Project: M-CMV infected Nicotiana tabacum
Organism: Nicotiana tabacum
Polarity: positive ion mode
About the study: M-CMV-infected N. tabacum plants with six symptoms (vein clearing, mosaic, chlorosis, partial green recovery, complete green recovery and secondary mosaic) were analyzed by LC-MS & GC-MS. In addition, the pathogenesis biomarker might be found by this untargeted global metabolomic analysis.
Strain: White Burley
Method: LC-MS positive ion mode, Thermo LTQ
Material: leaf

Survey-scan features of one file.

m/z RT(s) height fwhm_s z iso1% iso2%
784.6 365 2.6e4 4 - - -
811.7 365 2.4e4 2 - - -
209.2 365 2.3e4 3 - - -
765.8 365 2.3e4 3 - - -
336.5 365 2.3e4 2 1 28 -
953.7 365 2.0e4 2 - - -
862.9 365 1.7e4 4 - - -
857.9 365 1.6e4 5 - - -
920.8 365 1.6e4 5 1 84 -
978.7 365 1.6e4 3 - - -
585.8 365 1.3e4 4 1 62 -
462.3 365 1.3e4 3 - - -
948.1 365 1.3e4 4 - - -
535.7 365 1.2e4 2 - - -
670.7 365 1.2e4 3 - - -
646.3 365 1.1e4 2 - - -
298.5 365 1.0e4 5 - - -
675.6 365 9.7e3 2 - - -
993.1 365 9.0e3 5 - - -
375.6 365 5.1e4 2 - - -
747.7 365 4.1e4 3 1 69 -
876.9 365 3.9e4 4 - - -
878.0 365 3.4e4 2 - - -
907.7 365 3.4e4 5 - - -
908.7 365 3.3e4 4 - - -
852.2 365 3.1e4 4 - - -
996.9 365 2.5e4 4 - - -
835.6 365 2.4e4 4 1 74 -
834.6 365 2.3e4 4 - - -
939.1 365 2.2e4 2 - - -
820.6 365 2.1e4 3 1 79 -
959.1 365 1.8e4 4 - - -
884.8 365 1.8e4 4 - - -
661.6 365 1.8e4 4 - - -
639.9 365 1.7e4 2 - - -
742.9 365 1.4e4 2 - - -
989.7 365 1.4e4 4 - - -
873.8 365 1.3e4 3 - - -
662.7 365 1.2e4 6 - - -
358.5 365 1.2e4 3 - - -
605.7 365 1.2e4 7 - - -
860.9 365 1.1e4 3 - - -
353.4 365 1.1e4 4 - - -
894.7 365 9.4e3 6 - - -
606.7 365 9.2e3 4 - - -
951.9 365 4.2e4 2 1 56 -
848.9 365 3.5e4 3 1 51 -
910.9 365 3.3e4 2 1 56 -
850.1 365 3.2e4 3 - - -
210.2 365 3.2e4 2 1 21 -
997.2 365 2.8e4 2 1 82 -
968.9 365 2.5e4 2 - - -
999.5 365 2.5e4 3 - - -
923.9 365 2.5e4 3 1 83 -
821.5 365 2.2e4 2 - - -
854.7 365 2.1e4 3 1 87 -
208.1 365 2.0e4 3 - - -
985.8 365 1.8e4 4 - - -
206.2 365 1.8e4 2 - - -
830.9 365 1.7e4 3 - - -
929.1 365 1.6e4 2 - - -
937.0 365 1.5e4 3 - - -
902.1 365 1.5e4 3 - - -
988.8 365 1.5e4 3 1 83 -
963.9 365 1.4e4 5 - - -
840.4 365 1.3e4 3 - - -
685.4 365 1.2e4 2 - - -
374.7 365 1.2e4 2 - - -
444.4 365 1.2e4 4 - - -
719.9 365 1.2e4 5 - - -
993.7 365 1.2e4 4 - - -
731.4 365 9.9e3 2 - - -
764.8 365 9.3e3 5 - - -
648.6 365 9.2e3 6 - - -
564.7 365 9.1e3 7 - - -
705.9 366 4.7e4 3 1 51 -
944.0 366 3.6e4 2 1 51 -
185.1 366 2.9e4 4 - - -
863.4 366 2.5e4 7 - - -
858.8 366 2.4e4 3 - - -
834.9 366 2.2e4 2 - - -
532.5 366 1.9e4 2 - - -
779.7 366 1.8e4 6 - - -
981.3 366 1.7e4 3 - - -
660.7 366 1.6e4 4 - - -
842.7 366 1.5e4 5 - - -
829.6 366 1.5e4 12 - - -
652.5 366 1.5e4 3 - - -
853.8 366 1.4e4 6 - - -
936.0 366 1.3e4 4 - - -
950.7 366 1.3e4 6 - - -
760.5 366 1.1e4 6 - - -
875.3 366 1.1e4 2 - - -
583.7 366 9.5e3 5 - - -
724.8 366 9.0e3 3 - - -
887.8 366 5.2e4 4 1 43 -
721.7 366 3.2e4 2 1 52 -
881.5 366 3.1e4 5 - - -
912.8 366 2.0e4 5 - - -
861.7 366 2.0e4 5 - - -
687.6 366 2.0e4 4 - - -
856.6 366 1.8e4 3 - - -
957.8 366 1.6e4 3 - - -
623.7 366 1.6e4 3 - - -
918.9 366 1.4e4 4 - - -
873.2 366 1.3e4 4 - - -
679.9 366 1.2e4 2 - - -
494.3 366 1.1e4 3 - - -
799.5 367 4.8e4 2 - - -
960.2 367 3.8e4 2 1 75 -
864.4 367 3.7e4 2 - - -
903.8 367 3.6e4 13 - - -
636.6 367 3.6e4 3 - - -
883.4 367 3.3e4 2 - - -
882.4 367 3.1e4 4 - - -
893.5 367 3.1e4 2 - - -
899.5 367 2.8e4 5 - - -
695.0 367 2.7e4 3 - - -
297.2 367 2.1e4 2 - - -
913.8 367 2.0e4 4 - - -
891.1 367 1.9e4 7 - - -
603.8 367 1.8e4 2 - - -
604.9 367 1.8e4 3 - - -
763.9 367 1.5e4 2 - - -
846.0 367 1.4e4 9 - - -
618.7 367 1.4e4 4 - - -
847.4 367 1.3e4 3 - - -
538.5 367 1.3e4 3 - - -
839.5 367 1.3e4 3 - - -
728.7 367 1.2e4 3 - - -
691.9 367 1.1e4 10 - - -
897.8 367 1.0e4 5 - - -
838.2 367 9.3e3 3 - - -
825.7 367 5.6e4 3 - - -
815.7 367 4.5e4 4 - - -
696.7 367 4.1e4 3 - - -
433.4 367 3.7e4 3 - - -
408.8 367 3.1e4 4 - - -
426.4 367 3.0e4 3 1 25 -
824.7 367 2.5e4 4 - - -
620.4 367 2.3e4 2 - - -
619.7 367 2.3e4 3 - - -
153.2 367 2.1e4 2 - - -
758.8 367 1.9e4 5 - - -
459.4 367 1.8e4 2 - - -
349.4 367 1.3e4 8 - - -
976.2 367 1.2e4 4 - - -
778.5 367 1.2e4 2 - - -
841.9 367 1.2e4 3 - - -
408.2 367 5.1e4 2 - - -
454.1 367 4.7e4 4 - - -
440.5 367 3.2e4 3 1 45 -
694.3 367 1.6e4 2 - - -
712.7 367 1.6e4 4 - - -
710.7 367 1.4e4 4 - - -
901.7 367 1.4e4 5 - - -
916.9 367 1.3e4 4 - - -
746.2 367 1.2e4 4 - - -
599.9 367 1.1e4 3 - - -
837.3 367 1.1e4 3 - - -
670.7 367 9.9e3 2 - - -
761.5 367 9.6e3 4 - - -
688.6 368 1.7e4 3 - - -
855.9 368 1.5e4 10 - - -
920.6 368 1.5e4 4 - - -
557.1 368 1.4e4 2 - - -
849.7 368 1.3e4 6 - - -
657.7 368 1.2e4 6 - - -
695.5 368 2.3e4 2 - - -
780.1 369 9.9e3 3 - - -
906.2 369 5.3e4 2 - - -
741.7 369 1.7e4 3 - - -
793.9 369 1.6e4 8 - - -
859.7 369 1.0e4 3 - - -
949.8 369 9.3e3 7 - - -
613.6 370 4.8e4 5 - - -
551.5 370 3.2e4 2 - - -
910.5 370 2.1e4 10 1 55 -
854.2 370 1.9e4 4 - - -
536.1 370 1.4e4 2 - - -
392.3 370 1.4e4 4 - - -
295.4 370 1.3e4 3 - - -
878.3 370 1.2e4 3 - - -
445.5 370 1.0e4 9 - - -
546.4 370 4.7e4 2 1 30 -
908.2 370 4.7e4 2 - - -
982.3 370 4.0e4 6 - - -
568.6 370 3.5e4 2 1 53 18
181.1 370 2.5e4 4 - - -
301.4 370 1.9e4 8 - - -
930.1 370 1.4e4 4 - - -
663.7 370 1.4e4 6 - - -
768.2 370 1.3e4 2 - - -
631.7 370 1.2e4 7 - - -
979.2 370 1.1e4 2 - - -
866.7 370 1.1e4 3 - - -
284.4 370 9.7e3 5 - - -
962.4 370 5.3e4 5 1 52 26
981.2 370 3.2e4 7 - - -
987.9 370 3.2e4 3 1 73 -
698.5 370 2.7e4 4 - - -
870.8 370 1.5e4 8 - - -
619.3 370 1.3e4 5 - - -
847.0 370 1.3e4 2 - - -
868.7 370 1.2e4 8 - - -
575.8 370 1.2e4 3 - - -
915.8 370 1.1e4 2 - - -
985.1 370 1.1e4 3 1 64 -
917.8 370 1.1e4 10 - - -
892.2 370 1.1e4 5 - - -
906.6 371 5.3e4 3 1 90 -
882.0 371 3.3e4 4 - - -
822.7 371 3.2e4 5 - - -
980.1 371 3.0e4 10 - - -
586.4 371 2.1e4 4 1 46 -
303.5 371 1.7e4 3 - - -
902.7 371 1.6e4 4 - - -
936.5 371 1.4e4 7 - - -
837.7 371 1.3e4 8 - - -
754.6 371 1.2e4 8 - - -
954.0 371 1.2e4 7 1 87 -
712.7 371 9.3e3 8 - - -
630.6 371 1.7e4 8 - - -
683.6 371 1.7e4 9 - - -
911.5 371 1.4e4 4 - - -
975.9 371 1.3e4 4 - - -
890.8 371 1.1e4 9 - - -
998.0 371 9.5e3 5 - - -
929.0 371 8.9e3 4 - - -
887.8 372 3.5e4 10 - - -
881.1 372 2.5e4 3 - - -
983.3 372 2.1e4 7 - - -
862.6 372 2.0e4 15 - - -
883.5 372 1.9e4 5 - - -
536.4 372 1.9e4 7 1 45 -
920.1 372 1.5e4 5 - - -
867.8 372 1.2e4 2 - - -
894.8 372 1.2e4 10 - - -
732.6 372 1.1e4 7 - - -
941.6 372 1.0e4 6 - - -
777.9 372 1.0e4 7 1 54 -
951.6 372 9.7e3 7 - - -
313.5 372 9.4e3 11 - - -
909.3 372 4.2e4 5 - - -
821.8 372 1.7e4 8 - - -
819.8 372 1.3e4 6 - - -
820.6 372 1.3e4 8 - - -
790.9 372 1.2e4 5 - - -
667.7 372 1.1e4 7 - - -
889.8 372 1.0e4 7 - - -
639.7 372 9.4e3 8 - - -
940.8 372 9.3e3 6 - - -
828.2 372 9.1e3 4 - - -
783.8 373 2.5e4 4 - - -
684.5 373 2.2e4 7 - - -
911.9 373 1.8e4 7 - - -
586.6 373 1.6e4 2 - - -
762.5 373 1.4e4 4 - - -
955.8 373 1.2e4 9 - - -
892.6 373 1.0e4 5 - - -
891.6 373 8.9e3 4 - - -
805.9 373 4.9e4 7 - - -
846.5 373 3.9e4 6 - - -
880.7 373 3.6e4 7 - - -
908.5 373 3.5e4 7 - - -
710.8 373 2.8e4 7 1 54 26
625.7 373 2.0e4 4 - - -
807.9 373 1.9e4 8 - - -
794.8 373 1.4e4 7 - - -
838.8 373 1.3e4 10 - - -
429.6 373 1.1e4 7 - - -
462.2 373 1.0e4 9 - - -
409.3 374 3.9e4 2 1 40 -
908.2 374 2.5e4 5 - - -
834.6 374 2.2e4 10 - - -
599.7 374 1.9e4 3 - - -
585.7 374 1.7e4 5 - - -
861.7 374 1.4e4 4 - - -
937.5 374 1.4e4 4 - - -
875.8 374 1.3e4 5 - - -
740.7 374 1.3e4 8 - - -
600.6 374 1.3e4 9 - - -
624.6 374 1.1e4 8 - - -
973.6 374 1.1e4 2 - - -
814.4 374 1.0e4 4 - - -
950.4 374 1.0e4 7 - - -
643.2 374 9.7e3 4 - - -
896.9 374 9.3e3 5 - - -
747.8 374 3.4e4 3 1 59 -
626.4 374 3.3e4 5 1 64 -
802.6 374 2.2e4 6 - - -
842.5 374 1.9e4 3 1 53 -
877.7 374 1.6e4 5 - - -
883.9 374 1.4e4 4 - - -
952.6 374 1.3e4 5 - - -
193.0 374 1.2e4 13 - - -
685.4 374 1.1e4 9 - - -
668.6 374 1.0e4 9 - - -
972.7 374 9.4e3 5 - - -
332.4 374 9.2e3 7 - - -
760.5 374 8.9e3 5 - - -
864.7 374 2.0e4 12 - - -
847.5 374 1.9e4 5 - - -
836.6 374 1.8e4 7 - - -
789.8 374 1.7e4 4 - - -
919.7 374 1.4e4 5 1 93 -
867.7 374 1.1e4 3 - - -
674.6 374 1.1e4 3 - - -
758.6 374 1.1e4 4 1 68 -
986.0 374 9.5e3 4 - - -
815.9 374 9.5e3 4 - - -
823.7 375 1.3e4 4 - - -
922.6 375 1.3e4 9 - - -
601.5 375 9.6e3 6 - - -
899.3 375 9.2e3 7 1 73 -
764.5 375 5.3e4 2 1 65 -
844.8 375 2.9e4 3 - - -
703.6 375 2.8e4 5 - - -
810.8 375 1.8e4 4 - - -
835.5 375 1.8e4 4 - - -
863.6 375 1.7e4 4 - - -
826.4 375 1.6e4 6 - - -
763.8 375 1.4e4 7 - - -
923.7 375 1.3e4 8 - - -
825.6 375 1.3e4 2 - - -
930.6 375 1.1e4 4 - - -
849.6 375 1.1e4 6 - - -
913.0 375 9.7e3 3 - - -
893.0 375 9.6e3 9 - - -
966.7 375 9.5e3 3 - - -
937.8 376 2.1e4 3 1 91 -
878.8 376 2.0e4 9 - - -
626.9 376 1.5e4 2 - - -
659.8 376 1.5e4 4 - - -
850.8 376 1.3e4 1 - - -
874.7 376 1.2e4 7 - - -
933.6 376 1.2e4 3 1 93 -
632.6 376 1.0e4 7 - - -
790.7 376 9.9e3 3 - - -
948.8 376 9.8e3 9 - - -
784.5 376 4.0e4 7 - - -
871.8 376 3.6e4 5 1 73 -
141.1 376 3.0e4 6 - - -
883.1 376 2.4e4 5 - - -
627.8 376 2.1e4 2 - - -
641.8 376 1.9e4 2 - - -
834.3 376 1.8e4 5 - - -
885.0 376 1.7e4 5 - - -
949.5 376 1.5e4 3 - - -
239.4 376 1.2e4 5 - - -
895.9 376 1.1e4 2 - - -
638.5 376 1.1e4 3 - - -
885.7 377 4.8e4 10 1 78 -
841.5 377 4.0e4 6 - - -
642.4 377 2.5e4 5 1 46 -
953.7 377 1.9e4 6 - - -
637.5 377 1.6e4 5 - - -
653.8 377 1.5e4 4 - - -
909.9 377 1.5e4 5 - - -
865.7 377 1.5e4 10 - - -
698.4 377 1.4e4 3 - - -
851.8 377 1.4e4 12 - - -
856.6 377 1.3e4 10 - - -
795.4 377 1.3e4 4 - - -
538.3 377 1.2e4 4 - - -
866.3 377 1.1e4 4 - - -
605.7 377 9.9e3 4 - - -
848.4 377 9.3e3 2 - - -
616.4 377 9.2e3 3 - - -
971.8 377 8.9e3 5 - - -
864.4 377 1.9e4 8 - - -
192.2 377 1.4e4 24 - - -
385.4 377 9.6e3 2 1 36 -
881.2 378 2.5e4 5 - - -
882.4 378 3.5e4 7 - - -
879.4 378 2.1e4 3 - - -
200.9 379 3.8e4 12 - - -
359.3 379 1.3e4 6 - - -
94.1 379 1.3e4 18 - - -
324.4 379 1.2e4 8 - - -
186.9 380 4.6e4 10 - - -
139.1 380 3.5e4 7 - - -
202.1 380 2.5e4 31 - - -
125.0 380 1.8e4 28 - - -
394.6 380 1.2e4 3 - - -
203.1 380 3.4e4 18 - - -
105.1 380 2.5e4 12 - - -
218.1 380 1.3e4 25 - - -
82.9 380 1.0e4 24 - - -
200.1 381 3.2e4 32 - - -
303.5 381 2.2e4 4 - - -
204.1 382 5.0e4 20 - - -
286.1 382 1.2e4 3 - - -
305.1 383 1.7e4 33 - - -
297.9 383 1.2e4 6 - - -
309.1 383 1.1e4 20 - - -
115.2 383 3.4e4 33 - - -
194.0 383 2.3e4 20 - - -
295.9 383 1.9e4 11 - - -
206.1 383 1.6e4 37 - - -
